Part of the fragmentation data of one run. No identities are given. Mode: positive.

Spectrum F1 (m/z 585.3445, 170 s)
m/z  Abundance
207.0580  27
245.0534  26
323.1436  36
380.1490  27
437.1912  26
440.1563  27
492.1488  29
570.2976  29
582.5545  27
583.2908  100

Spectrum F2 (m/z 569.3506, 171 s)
m/z  Abundance
157.0639  43
173.0529  46
219.1035  100
231.1170  44
286.1500  43
307.1509  75
321.1075  44
361.1603  79
365.1343  51
516.9974  48

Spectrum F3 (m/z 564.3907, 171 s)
m/z  Abundance
133.0870  42
166.0841  9
177.1129  12
221.1350  16
323.1464  12
323.1988  10
365.1351  14
547.3337  100
548.3304  22
549.3318  19

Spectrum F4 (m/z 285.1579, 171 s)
m/z  Abundance
107.0841  28
111.0815  34
137.9950  30
139.1536  28
145.0719  32
159.9879  28
177.0542  30
189.0588  29
269.0980  40
283.1521  100

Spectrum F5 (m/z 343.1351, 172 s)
m/z  Abundance
105.0336  33
140.0473  9
155.0701  8
163.0751  100
164.0783  15
181.0496  74
182.0537  17
199.0601  10
325.0899  28
341.1906  21

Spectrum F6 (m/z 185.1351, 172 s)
m/z  Abundance
92.0196  48
97.9669  56
104.0707  54
114.0050  56
123.0804  100
140.0463  50
151.0792  50
160.0742  100
162.0821  50
177.0859  50

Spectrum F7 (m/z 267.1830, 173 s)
m/z  Abundance
105.0854  37
138.0909  41
153.0605  36
161.0934  60
182.1048  36
184.1028  100
193.0963  34
247.0776  37
249.1130  44
265.1454  40

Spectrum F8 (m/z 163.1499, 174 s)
m/z  Abundance
89.0606  6
101.0955  36
105.0356  12
107.0705  100
108.0730  7
118.0464  5
119.0531  6
131.0497  5
145.1056  4
145.1248  5

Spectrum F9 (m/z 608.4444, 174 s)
m/z  Abundance
133.0862  21
177.1110  17
221.1382  7
265.1637  5
309.1914  5
353.2157  4
547.3307  4
591.3588  100
592.3600  32
593.3650  5

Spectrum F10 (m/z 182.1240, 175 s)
m/z  Abundance
107.0703  11
108.0733  3
111.0115  4
113.0246  4
129.0211  4
131.0371  4
149.0470  3
154.0746  10
163.1331  100
164.1358  9

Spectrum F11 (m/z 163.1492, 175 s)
m/z  Abundance
89.0600  9
101.0445  5
101.0947  29
105.0331  17
107.0702  100
108.0721  9
135.0239  6
135.0779  5
142.0583  5
145.1223  9

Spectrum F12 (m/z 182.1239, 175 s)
m/z  Abundance
107.0700  9
111.0097  2
113.0271  2
129.0219  2
131.0385  2
147.0310  2
154.0749  6
163.0289  2
163.1327  100
164.1354  10

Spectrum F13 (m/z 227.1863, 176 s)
m/z  Abundance
109.1004  76
123.0794  21
125.0958  42
127.1111  46
149.1320  19
151.1118  54
169.1199  23
191.1429  25
209.1529  100
210.1570  25

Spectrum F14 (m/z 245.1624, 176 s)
m/z  Abundance
97.1019  23
125.0967  40
135.0808  20
153.0906  25
167.1100  11
171.1010  100
189.1117  27
190.1125  12
219.0910  20
227.1262  50

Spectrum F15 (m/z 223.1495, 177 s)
m/z  Abundance
105.0325  28
163.1329  100
165.0881  31
173.1149  31
182.1061  31
189.1054  29
207.1324  37
214.1211  56
215.1495  29
216.1231  30

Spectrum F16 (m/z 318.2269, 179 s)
m/z  Abundance
102.0689  10
124.0785  20
133.0853  100
146.0924  14
155.0981  58
177.1120  89
199.1252  58
221.1372  49
243.1516  15
296.1811  12

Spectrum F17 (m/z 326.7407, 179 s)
m/z  Abundance
133.0856  37
163.1312  17
166.0893  15
177.1116  23
221.1371  21
232.1287  16
237.0921  23
311.1282  37
318.1954  100
318.6997  24

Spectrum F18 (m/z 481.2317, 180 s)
m/z  Abundance
137.0600  100
138.0629  13
207.0466  16
285.1090  28
287.0860  13
297.1120  63
315.1236  15
421.1634  19
422.1622  14
433.1611  26

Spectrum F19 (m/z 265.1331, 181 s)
m/z  Abundance
115.0544  21
117.0692  12
145.0644  12
173.0592  86
190.0620  43
203.0701  20
205.0851  100
209.1183  23
217.0853  44
235.0959  11

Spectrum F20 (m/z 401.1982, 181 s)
m/z  Abundance
167.0698  77
185.1134  48
205.0854  45
217.0839  99
272.1530  50
330.1083  41
331.1151  52
351.1227  58
383.1494  100
384.1512  54

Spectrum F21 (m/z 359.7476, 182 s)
m/z  Abundance
133.0862  12
163.0746  20
227.1755  12
233.0701  11
340.2088  40
340.7115  19
348.7220  21
349.2245  17
351.1995  100
351.7013  31

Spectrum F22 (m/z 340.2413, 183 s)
m/z  Abundance
105.0320  26
124.0802  24
133.0863  84
155.0976  37
163.0752  94
177.1118  100
199.1228  57
221.1388  43
265.1664  30
338.1069  23

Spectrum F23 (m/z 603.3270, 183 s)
m/z  Abundance
205.0885  5
209.0468  23
227.0591  45
228.0616  6
245.0690  32
263.0767  14
264.0839  6
415.1628  100
416.1668  28
433.1742  6

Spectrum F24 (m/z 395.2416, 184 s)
m/z  Abundance
111.9677  47
169.0846  44
179.0744  44
233.0739  68
233.1633  47
261.1556  49
302.1351  49
370.1593  46
375.1894  63
393.1859  100

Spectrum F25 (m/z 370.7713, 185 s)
m/z  Abundance
133.0859  22
177.1119  15
199.1249  11
210.1163  6
221.1381  18
243.1506  12
265.1641  7
362.2225  100
362.7237  31
363.2256  8

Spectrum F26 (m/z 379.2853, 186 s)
m/z  Abundance
133.0854  12
177.1107  7
243.1501  6
362.2225  72
362.7241  23
363.2232  6
370.7348  56
371.2368  20
373.2133  100
373.7146  20

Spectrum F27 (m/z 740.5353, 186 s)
m/z  Abundance
133.0858  25
175.0962  5
177.1112  16
221.1370  14
265.1636  10
309.1889  9
353.2159  6
723.4376  100
724.4402  34
725.4354  8

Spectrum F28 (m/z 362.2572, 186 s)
m/z  Abundance
102.0674  16
133.0864  100
155.0992  36
163.0752  12
177.1115  82
199.1245  53
221.1379  73
243.1506  40
265.1628  24
340.2091  9

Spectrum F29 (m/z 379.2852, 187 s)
m/z  Abundance
133.0861  13
177.1123  9
254.1394  7
362.2210  52
362.7230  21
370.7335  54
371.2371  18
371.7359  9
373.2132  100
373.7151  25

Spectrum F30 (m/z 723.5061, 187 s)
m/z  Abundance
133.0860  83
177.1116  89
221.1386  61
247.1324  40
265.1649  39
271.0948  45
309.1882  60
353.2281  42
397.2371  100
679.4062  54

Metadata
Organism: Homo sapiens
Acquired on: maXis
Preparation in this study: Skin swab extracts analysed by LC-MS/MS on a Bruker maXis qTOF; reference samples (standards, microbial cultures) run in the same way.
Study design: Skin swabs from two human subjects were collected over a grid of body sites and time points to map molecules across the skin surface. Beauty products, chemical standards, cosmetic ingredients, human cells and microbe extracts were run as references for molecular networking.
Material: skin swab
Dataset: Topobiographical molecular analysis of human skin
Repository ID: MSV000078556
